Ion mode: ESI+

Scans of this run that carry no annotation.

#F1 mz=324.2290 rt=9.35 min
283.0677/50
283.0509/17
282.0576/21
281.0637/13
268.0283/24
267.0288/52
266.0270/69
252.9691/25
250.9943/100
250.9774/25
249.9978/71
248.9991/41
206.0234/15
193.0033/15
192.9836/25
191.0106/14
91.0592/18
84.0500/14

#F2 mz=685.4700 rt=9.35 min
441.2995/5
342.2180/9
328.1977/17
267.2523/14
245.1963/7
229.1309/17
228.1868/7
227.1839/54
215.1124/9
213.1655/8
201.1295/47
200.1913/9
199.1886/100
187.1134/6
185.1689/9
183.1213/14
169.1057/5
86.1007/59

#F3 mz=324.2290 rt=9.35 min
283.0573/57
282.0616/30
268.0284/23
267.0264/100
266.0285/61
265.0322/16
253.9629/16
252.9620/33
251.9977/25
250.9970/63
250.9766/63
249.9957/45
249.0022/18
221.9747/27
207.0092/19
205.0267/18
177.0003/16
84.0479/16

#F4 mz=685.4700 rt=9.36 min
441.2801/7
342.2079/9
328.1970/26
267.2552/6
245.1948/7
229.1274/15
228.1895/11
227.1843/72
213.1673/14
202.1334/6
201.1306/64
200.1893/14
199.1875/100
185.1721/16
183.1190/11
154.1649/7
87.1038/7
86.1011/79

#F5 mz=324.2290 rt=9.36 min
283.0521/24
282.0796/12
267.0255/59
266.0315/35
265.0294/21
252.9811/12
251.9718/16
250.9887/100
249.9993/43
249.0002/22
208.0139/7
207.0166/7
205.0252/11
193.9876/8
193.0051/10
191.0089/11
84.0508/12
73.0512/14

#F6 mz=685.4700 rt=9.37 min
442.2859/5
441.2854/7
342.2115/11
328.1979/20
296.2058/5
281.2310/5
267.2510/11
245.1946/9
229.1249/9
227.1841/65
215.1112/7
213.1624/10
201.1310/49
199.1876/100
185.1714/10
183.1165/11
154.1659/6
86.1003/65

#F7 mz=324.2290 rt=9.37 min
284.0635/31
283.0583/47
282.0623/34
268.0024/33
267.0265/65
266.0452/19
266.0298/62
265.0307/25
252.9607/24
250.9947/96
250.9696/39
249.9973/100
248.9983/32
222.9474/18
209.0452/20
190.9971/17
180.0012/21
73.0495/23

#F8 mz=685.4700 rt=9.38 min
441.2755/6
343.2161/7
342.2121/7
328.1994/18
296.2032/6
267.2533/10
253.2346/8
245.1951/9
229.1274/15
227.1835/64
215.1079/12
213.1664/7
201.1318/37
200.1917/9
199.1870/100
185.1718/16
154.1672/8
86.1005/55

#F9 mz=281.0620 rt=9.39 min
240.2776/19
135.1224/25
121.1070/33
114.0963/24
107.0903/44
100.0811/35
97.1053/88
97.0698/18
95.0902/84
93.0732/92
91.0602/54
86.0642/44
83.0905/100
83.0518/29
81.0749/80
79.0587/68
77.0422/20
69.0734/71

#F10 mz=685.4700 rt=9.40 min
441.2842/11
328.1970/23
267.2466/13
255.1723/8
245.1982/8
230.1300/8
229.1241/18
228.1900/17
227.1852/69
215.1105/11
202.1324/9
201.1307/63
200.1915/9
199.1877/100
185.1703/15
183.1190/12
154.1649/10
86.1010/85

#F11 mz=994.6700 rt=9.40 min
657.4346/24
526.3384/17
469.3405/43
451.3274/47
413.2523/75
368.2351/22
367.2460/29
356.2547/67
342.2170/26
338.2423/100
300.1647/83
283.2131/23
245.1951/30
229.1225/20
227.1831/72
201.1299/42
199.1882/53
86.1003/71

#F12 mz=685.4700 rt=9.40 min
441.2802/8
342.2126/9
328.1974/25
296.2058/9
267.2605/8
253.2353/8
229.1276/16
227.1831/53
215.1095/14
213.1673/12
202.1330/8
201.1319/55
200.1880/17
199.1883/100
185.1705/15
183.1173/12
154.1656/8
86.1006/78

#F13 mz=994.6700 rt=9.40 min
657.4379/24
582.4283/23
469.3414/48
451.3275/45
413.2526/90
368.2376/21
367.2436/34
356.2545/89
342.2163/31
338.2431/100
300.1661/82
245.1949/21
229.1254/25
227.1834/70
201.1312/42
199.1875/86
183.1167/19
86.1007/76

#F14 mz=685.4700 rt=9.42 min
396.2701/6
342.2108/8
328.1974/33
295.2465/7
267.2590/8
229.1256/11
227.1836/53
215.1108/12
213.1664/5
202.1325/9
201.1313/43
200.1899/7
199.1877/100
187.1145/5
185.1720/15
183.1196/11
87.1019/7
86.1007/65

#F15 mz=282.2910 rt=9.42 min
135.1211/22
121.1045/38
111.0845/40
109.1076/17
107.0917/52
100.0820/19
97.1057/56
97.0697/49
95.0896/69
93.0742/93
91.0592/36
86.0647/33
83.0896/100
81.0737/74
79.0573/83
77.0437/26
69.0742/83
67.0581/30

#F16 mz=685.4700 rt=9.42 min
395.2673/6
342.2202/7
328.1961/29
296.2032/7
267.2498/9
245.1971/10
229.1272/11
228.1853/8
227.1840/46
215.1081/15
213.1663/8
201.1323/51
200.1922/10
199.1882/100
187.1192/6
185.1689/15
183.1205/12
86.1012/67

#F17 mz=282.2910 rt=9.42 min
240.2760/16
135.1228/31
121.1066/28
111.0857/22
107.0903/50
100.0802/16
97.1052/33
97.0699/32
95.0899/67
93.0732/100
91.0584/50
86.0647/21
83.0898/75
81.0739/83
79.0594/42
77.0429/30
69.0740/62
67.0592/33

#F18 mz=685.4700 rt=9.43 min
441.2814/9
395.2827/6
342.2162/11
329.2001/6
328.1981/25
296.2057/7
267.2454/10
229.1261/17
228.1876/11
227.1825/64
215.1104/9
213.1666/9
201.1316/51
200.1902/11
199.1884/100
185.1725/15
183.1205/6
86.1012/68

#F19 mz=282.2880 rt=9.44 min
240.2744/20
121.1090/19
111.0851/25
109.1049/31
107.0920/42
100.0784/27
97.1068/62
97.0694/61
95.0906/94
93.0744/100
91.0579/49
86.0640/20
83.0897/60
81.0759/56
79.0585/50
77.0415/31
69.0739/73
67.0580/21

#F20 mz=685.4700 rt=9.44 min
342.2135/8
328.1999/29
295.2503/6
267.2507/8
245.1917/8
229.1272/19
227.1827/55
215.1101/12
213.1686/5
202.1352/6
201.1312/42
200.1883/6
199.1876/100
187.1046/6
185.1723/13
183.1201/8
154.1628/7
86.1009/59

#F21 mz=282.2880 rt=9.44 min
121.1063/31
111.0854/27
109.1063/31
107.0907/31
100.0788/26
97.1055/54
97.0692/39
95.0892/68
93.0749/83
91.0586/36
86.0657/24
83.0902/98
81.0736/87
79.0587/100
77.0417/34
72.0866/27
69.0752/98
67.0584/41

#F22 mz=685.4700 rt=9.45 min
441.2768/7
342.2167/9
328.1996/35
297.1960/7
296.2099/9
253.2332/8
245.1937/10
229.1272/18
228.1899/8
227.1833/72
215.1116/12
202.1334/11
201.1313/70
200.1888/13
199.1882/100
185.1739/11
183.1191/9
86.1008/81

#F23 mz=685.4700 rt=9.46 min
441.2757/7
342.2128/12
328.1997/18
296.2074/7
245.1936/9
229.1253/19
227.1833/46
215.1145/10
213.1689/11
201.1298/43
200.1928/15
199.1865/100
187.1154/8
186.1777/6
185.1721/13
183.1179/12
154.1642/11
86.1004/61

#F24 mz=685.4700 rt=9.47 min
455.3192/9
441.2774/7
342.2146/8
328.1951/25
296.2128/7
267.2495/8
253.2391/7
245.1931/10
229.1255/24
228.1833/12
227.1845/59
215.1102/18
201.1315/65
200.1896/19
199.1884/100
185.1763/13
183.1223/14
86.0997/90

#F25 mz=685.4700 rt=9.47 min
441.2825/6
328.1952/22
253.2406/4
245.1976/7
229.1257/19
227.1837/61
215.1113/11
213.1677/6
201.1308/52
200.1907/16
199.1877/100
187.1115/7
185.1730/15
184.1438/6
183.1145/6
169.1068/5
154.1654/10
86.1018/62

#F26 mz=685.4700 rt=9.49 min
395.2804/6
328.1971/18
295.2465/10
245.1942/7
229.1267/20
227.1811/49
215.1094/15
213.1677/9
202.1327/7
201.1300/37
200.1889/10
199.1891/100
188.1204/6
187.1092/8
185.1765/7
183.1219/10
132.1108/7
86.0991/56

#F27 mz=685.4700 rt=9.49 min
441.2710/7
395.2596/5
342.2185/13
328.2072/11
296.2047/6
295.2505/7
267.2491/14
229.1244/18
227.1973/9
227.1826/21
215.1091/20
201.1292/58
200.1936/6
199.1887/100
185.1696/21
183.1191/9
140.1370/5
86.1016/60

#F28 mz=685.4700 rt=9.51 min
526.1904/8
442.2936/10
328.1946/6
326.2375/7
300.1935/4
297.1828/4
283.1744/5
245.1922/6
229.1249/9
227.1819/65
215.1129/11
201.1312/28
200.1990/8
199.1880/100
185.1689/10
183.1223/14
89.0286/8
86.1014/47

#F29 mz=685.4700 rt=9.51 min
494.0754/10
390.0838/11
342.2099/15
328.1962/30
319.2070/10
296.2166/15
295.2474/18
245.1940/11
229.1379/10
227.1837/52
215.1084/17
201.1488/17
201.1311/34
199.1882/100
185.1741/13
169.1059/12
154.1607/11
86.1010/69

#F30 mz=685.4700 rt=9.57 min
455.3033/7
395.2735/6
342.2061/7
328.1928/30
296.1937/6
229.1279/24
228.1819/11
227.1829/65
213.1657/10
201.1307/42
200.1920/9
199.1877/100
185.1739/10
183.1164/12
169.1053/7
154.1634/8
86.1009/46
72.0873/8
